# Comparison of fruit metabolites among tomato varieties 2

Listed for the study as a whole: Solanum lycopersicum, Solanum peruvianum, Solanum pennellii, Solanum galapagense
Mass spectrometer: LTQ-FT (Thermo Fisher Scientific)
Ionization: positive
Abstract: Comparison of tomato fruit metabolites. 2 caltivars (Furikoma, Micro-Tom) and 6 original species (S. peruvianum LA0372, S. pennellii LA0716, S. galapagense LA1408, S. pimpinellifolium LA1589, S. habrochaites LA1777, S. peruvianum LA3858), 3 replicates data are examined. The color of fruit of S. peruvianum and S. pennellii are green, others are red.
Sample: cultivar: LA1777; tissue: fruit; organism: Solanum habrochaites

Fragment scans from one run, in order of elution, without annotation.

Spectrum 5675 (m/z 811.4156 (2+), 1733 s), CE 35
1223.6133 <3>; 1222.5565 <8>; 1221.4954 <2>; 1166.6226 <5>; 1165.5586 <24>; 1164.5592 <11>; 1067.4680 <3>; 1066.4032 <9>; 1065.4780 <3>; 995.4939 <4>; 994.4830 <3>; 801.9238 <4>; 794.5796 <3>; 793.6995 <10>; 788.4599 <30>; 780.2752 <3>; 737.4959 <37>; 736.7442 <100>; 728.0644 <5>; 723.5049 <7>; 722.7474 <10>; 680.9355 <19>; 680.2342 <58>; 666.9957 <5>; 666.1900 <14>; 456.2096 <3>; 308.2165 <3>

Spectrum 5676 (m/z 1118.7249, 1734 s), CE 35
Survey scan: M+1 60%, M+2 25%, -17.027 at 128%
1074.3514 <100>; 1056.6118 <78>; 964.3722 <29>; 956.5388 <56>

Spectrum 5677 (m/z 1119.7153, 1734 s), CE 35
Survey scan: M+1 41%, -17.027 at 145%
1101.1125 <40>; 1076.7759 <17>; 1033.4713 <45>; 1032.0969 <47>; 933.4075 <43>; 795.5315 <68>; 713.0740 <100>; 488.2816 <83>

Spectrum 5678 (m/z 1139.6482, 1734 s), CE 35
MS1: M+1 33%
1122.5381 <2>; 1121.5785 <34>; 1111.5483 <3>; 1082.6736 <3>; 1081.5730 <100>; 1053.5229 <3>; 1010.5610 <4>

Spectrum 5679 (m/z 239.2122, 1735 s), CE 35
230.7597 <7>; 230.0780 <52>; 225.9505 <5>; 223.1407 <11>; 221.2073 <86>; 211.0475 <41>; 208.2230 <100>; 207.1170 <15>; 203.1559 <15>; 196.9853 <2>; 193.0998 <6>; 185.0308 <7>; 182.9276 <10>; 177.0990 <19>; 173.2192 <2>; 167.0219 <9>; 163.2066 <14>; 161.1946 <2>; 159.8843 <3>; 155.1637 <14>; 144.9656 <3>; 141.0292 <3>; 133.0705 <31>; 121.0061 <3>; 114.9565 <8>; 113.0828 <5>; 95.0858 <3>; 89.0512 <14>

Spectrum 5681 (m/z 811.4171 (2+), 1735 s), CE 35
1223.5281 <3>; 1222.5024 <7>; 1221.4440 <2>; 1166.5260 <6>; 1165.5500 <14>; 1164.6277 <10>; 1067.4008 <2>; 1066.4309 <7>; 1065.3746 <4>; 995.4000 <4>; 994.4580 <3>; 802.1817 <4>; 794.4162 <3>; 793.6310 <10>; 789.0490 <9>; 788.2987 <15>; 738.0611 <5>; 736.9237 <100>; 728.0596 <5>; 723.5485 <4>; 722.7526 <10>; 680.9753 <15>; 680.1992 <42>; 671.5393 <2>; 666.9763 <4>; 666.1517 <8>; 308.2570 <2>

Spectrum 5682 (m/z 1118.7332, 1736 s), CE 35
1100.6239 <62>; 1078.1846 <47>; 1012.5796 <19>; 855.4504 <10>; 791.2962 <100>; 762.6856 <34>; 627.8044 <72>

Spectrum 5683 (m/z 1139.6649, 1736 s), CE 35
1121.5569 <40>; 1111.5771 <2>; 1082.6222 <4>; 1081.5154 <100>; 1053.5273 <2>; 1010.5332 <5>

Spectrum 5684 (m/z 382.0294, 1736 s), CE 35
313.9350 <100>

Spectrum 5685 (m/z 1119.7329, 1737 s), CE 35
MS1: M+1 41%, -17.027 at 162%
1092.8042 <96>; 1003.3569 <42>; 957.6859 <57>; 957.0353 <100>; 907.0540 <77>; 843.2462 <37>; 828.6213 <39>; 465.2381 <9>

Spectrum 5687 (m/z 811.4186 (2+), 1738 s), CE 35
1223.4423 <3>; 1222.5896 <7>; 1221.8972 <3>; 1166.4111 <6>; 1165.5012 <16>; 1164.6265 <11>; 1066.4806 <6>; 1065.4229 <4>; 995.3715 <3>; 994.3935 <2>; 801.7657 <2>; 794.0773 <6>; 793.3553 <4>; 788.4959 <22>; 737.4897 <27>; 736.7828 <100>; 728.4573 <3>; 727.7490 <3>; 723.5505 <4>; 722.8008 <15>; 681.4143 <3>; 680.4574 <48>; 679.7969 <13>; 666.9151 <4>; 666.2160 <9>; 538.2939 <2>; 456.2952 <3>; 308.2230 <2>

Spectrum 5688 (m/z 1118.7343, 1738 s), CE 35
1059.1953 <100>; 893.4047 <43>; 698.3148 <39>; 693.4733 <13>; 681.0695 <52>; 605.3483 <34>; 344.6975 <24>

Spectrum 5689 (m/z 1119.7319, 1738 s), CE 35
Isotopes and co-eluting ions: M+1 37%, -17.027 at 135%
1101.7561 <57>; 1045.8623 <48>; 1013.5304 <18>; 977.6212 <32>; 855.6368 <83>; 788.5317 <100>; 419.0546 <35>

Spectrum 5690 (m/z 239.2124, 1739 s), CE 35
230.1758 <7>; 222.1751 <18>; 221.1044 <100>; 219.0941 <56>; 213.2224 <3>; 208.1360 <58>; 204.0343 <19>; 202.1337 <7>; 201.0494 <5>; 198.0560 <8>; 194.2072 <4>; 193.0979 <7>; 185.1718 <5>; 184.0998 <4>; 181.0648 <8>; 178.1256 <2>; 176.9606 <16>; 176.0397 <5>; 169.1471 <13>; 166.9843 <6>; 166.1664 <5>; 163.1174 <24>; 157.0954 <8>; 152.0187 <3>; 150.8589 <4>; 133.1586 <48>; 125.0604 <3>; 115.1340 <6>; 107.0469 <9>; 103.0379 <2>; 101.9349 <6>; 90.9100 <2>; 80.9061 <6>

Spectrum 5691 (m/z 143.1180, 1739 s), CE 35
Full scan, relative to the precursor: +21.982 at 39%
134.0984 <5>; 131.1743 <7>; 125.0797 <100>; 115.0376 <5>; 102.0463 <17>; 97.0837 <6>

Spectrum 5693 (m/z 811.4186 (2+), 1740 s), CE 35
1223.5345 <3>; 1222.5947 <7>; 1221.5808 <3>; 1166.4862 <7>; 1165.4929 <18>; 1164.4546 <9>; 1067.5237 <2>; 1066.4457 <8>; 1065.4358 <5>; 995.3747 <5>; 994.4747 <3>; 802.1282 <6>; 794.0942 <9>; 793.3697 <5>; 789.0713 <11>; 788.3333 <17>; 737.4632 <36>; 736.7830 <100>; 728.4324 <4>; 727.7697 <3>; 723.4672 <5>; 722.8054 <10>; 680.9498 <21>; 680.1817 <50>; 672.0030 <4>; 666.9573 <7>; 666.1843 <15>; 308.3299 <3>

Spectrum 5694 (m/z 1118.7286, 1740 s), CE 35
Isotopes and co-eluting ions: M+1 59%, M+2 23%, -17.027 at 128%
1109.1580 <45>; 1086.6189 <21>; 879.8038 <100>; 866.8217 <12>; 502.3442 <43>; 479.8118 <20>

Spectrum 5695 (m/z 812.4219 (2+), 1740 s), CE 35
1224.5687 <6>; 1223.5804 <6>; 1222.6445 <4>; 1168.6177 <3>; 1167.5662 <13>; 1166.4692 <13>; 1165.5356 <9>; 1164.6304 <3>; 1068.4678 <3>; 1067.4049 <5>; 1066.4351 <4>; 996.7490 <3>; 995.5955 <3>; 803.5189 <3>; 802.8699 <3>; 794.7214 <13>; 789.3809 <23>; 737.9208 <100>; 737.0615 <53>; 729.0900 <5>; 728.1170 <3>; 724.0615 <11>; 723.1448 <7>; 714.9656 <2>; 682.4382 <3>; 681.4074 <40>; 680.5953 <36>; 667.5123 <8>; 666.8041 <5>; 666.1585 <5>; 309.2698 <3>; 308.1764 <3>

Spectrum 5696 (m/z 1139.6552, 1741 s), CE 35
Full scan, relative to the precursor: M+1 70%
1121.5618 <40>; 1111.7023 <3>; 1082.5380 <3>; 1081.5090 <100>; 1053.5551 <3>; 1010.4579 <5>

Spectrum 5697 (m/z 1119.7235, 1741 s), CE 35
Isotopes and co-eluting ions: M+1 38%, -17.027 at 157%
1101.3833 <18>; 1066.2219 <84>; 1055.5592 <100>; 641.2437 <66>; 625.5106 <35>; 532.6254 <64>; 501.4592 <26>

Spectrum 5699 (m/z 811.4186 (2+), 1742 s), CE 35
1359.5245 <2>; 1223.5828 <3>; 1222.5701 <11>; 1221.5782 <3>; 1166.4685 <7>; 1165.5034 <20>; 1164.5312 <10>; 1067.5472 <3>; 1066.4429 <8>; 1065.4084 <5>; 995.4170 <5>; 994.5074 <3>; 802.2250 <5>; 794.5062 <2>; 793.6440 <10>; 789.4826 <3>; 788.4918 <28>; 737.4522 <37>; 736.7530 <100>; 728.0118 <8>; 723.5432 <6>; 722.7715 <13>; 681.4526 <4>; 680.3684 <71>; 672.1076 <3>; 667.0009 <5>; 666.2286 <13>; 456.1491 <3>; 308.1542 <2>

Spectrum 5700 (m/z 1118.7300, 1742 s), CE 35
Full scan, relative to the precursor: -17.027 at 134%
1101.4503 <56>; 1100.1219 <65>; 1089.3507 <80>; 1086.7047 <36>; 1058.4543 <48>; 989.5734 <17>; 863.7634 <81>; 788.4851 <50>; 678.8806 <100>

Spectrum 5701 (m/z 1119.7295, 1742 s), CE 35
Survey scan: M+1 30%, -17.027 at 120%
1006.4703 <71>; 858.3827 <100>

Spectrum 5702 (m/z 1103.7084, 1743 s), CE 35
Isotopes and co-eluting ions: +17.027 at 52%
1085.4999 <63>; 1083.6957 <5>; 1045.4987 <29>; 1044.6453 <5>; 990.4597 <5>; 972.5914 <4>; 894.5161 <5>; 893.0522 <10>; 877.2410 <4>; 876.5310 <8>; 835.4666 <14>; 834.5211 <4>; 747.4517 <3>; 715.4749 <4>; 667.3558 <62>; 666.2171 <100>; 665.1581 <34>; 649.2018 <25>; 648.3574 <38>; 647.5403 <22>; 638.4938 <5>; 633.3732 <13>; 617.0620 <3>; 609.0293 <6>; 599.3827 <5>; 537.2416 <4>; 505.2474 <4>; 488.1007 <4>; 487.2862 <27>; 486.3728 <14>; 485.5791 <33>; 458.2141 <4>; 392.1341 <5>; 373.2275 <6>; 356.2554 <9>; 341.4061 <4>

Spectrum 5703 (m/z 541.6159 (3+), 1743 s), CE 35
736.7438 <100>; 680.2377 <3>; 582.9316 <2>; 525.8599 <5>; 509.8600 <9>; 497.9510 <4>; 491.5154 <14>

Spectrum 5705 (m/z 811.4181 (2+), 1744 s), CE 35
1223.5532 <5>; 1222.5319 <9>; 1221.5525 <4>; 1166.5127 <6>; 1165.5594 <19>; 1164.6572 <11>; 1067.3394 <2>; 1066.4105 <10>; 1065.4136 <5>; 995.3394 <4>; 994.3839 <4>; 802.1026 <4>; 794.0331 <9>; 793.3402 <4>; 788.5616 <26>; 780.2933 <2>; 737.4616 <30>; 736.7927 <100>; 728.5754 <4>; 727.6757 <3>; 723.0710 <20>; 722.3919 <3>; 681.5104 <4>; 680.4998 <64>; 679.7572 <10>; 666.6251 <13>; 665.9004 <7>; 538.3152 <2>; 439.1947 <3>; 308.1824 <2>

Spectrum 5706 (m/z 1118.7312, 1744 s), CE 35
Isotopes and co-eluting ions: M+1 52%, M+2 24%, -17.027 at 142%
1100.7181 <11>; 1062.5345 <51>; 1002.4656 <29>; 932.5968 <91>; 920.9041 <100>; 826.7413 <49>; 729.4731 <31>; 521.4341 <89>; 429.4750 <60>

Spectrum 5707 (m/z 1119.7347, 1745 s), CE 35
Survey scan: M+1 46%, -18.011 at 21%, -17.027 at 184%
1003.3093 <100>; 838.3007 <37>; 803.2211 <54>; 683.2942 <34>; 589.6671 <30>; 543.2072 <31>

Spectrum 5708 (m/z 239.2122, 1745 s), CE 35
224.2702 <8>; 222.8931 <5>; 221.8099 <5>; 221.1034 <49>; 218.9324 <100>; 212.1961 <5>; 207.9936 <34>; 203.9670 <9>; 203.0812 <21>; 202.0477 <5>; 195.1035 <7>; 193.1926 <7>; 181.0462 <3>; 179.1522 <5>; 173.9381 <3>; 168.9887 <3>; 148.9384 <6>; 136.8420 <6>; 127.1309 <12>; 120.9796 <6>; 115.0704 <3>; 110.9341 <5>; 109.1414 <7>; 89.1050 <8>; 73.0468 <2>

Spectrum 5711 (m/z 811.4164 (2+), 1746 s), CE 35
1223.4385 <2>; 1222.4949 <6>; 1221.4720 <3>; 1166.4412 <5>; 1165.4879 <17>; 1164.4844 <7>; 1066.4807 <6>; 1065.4575 <2>; 995.3156 <4>; 802.0294 <3>; 794.5276 <3>; 793.5677 <8>; 788.5156 <20>; 737.9483 <4>; 736.9103 <100>; 728.0106 <5>; 723.0632 <12>; 681.3807 <3>; 680.5204 <36>; 679.9109 <17>; 666.9039 <3>; 666.2024 <7>; 308.2925 <2>
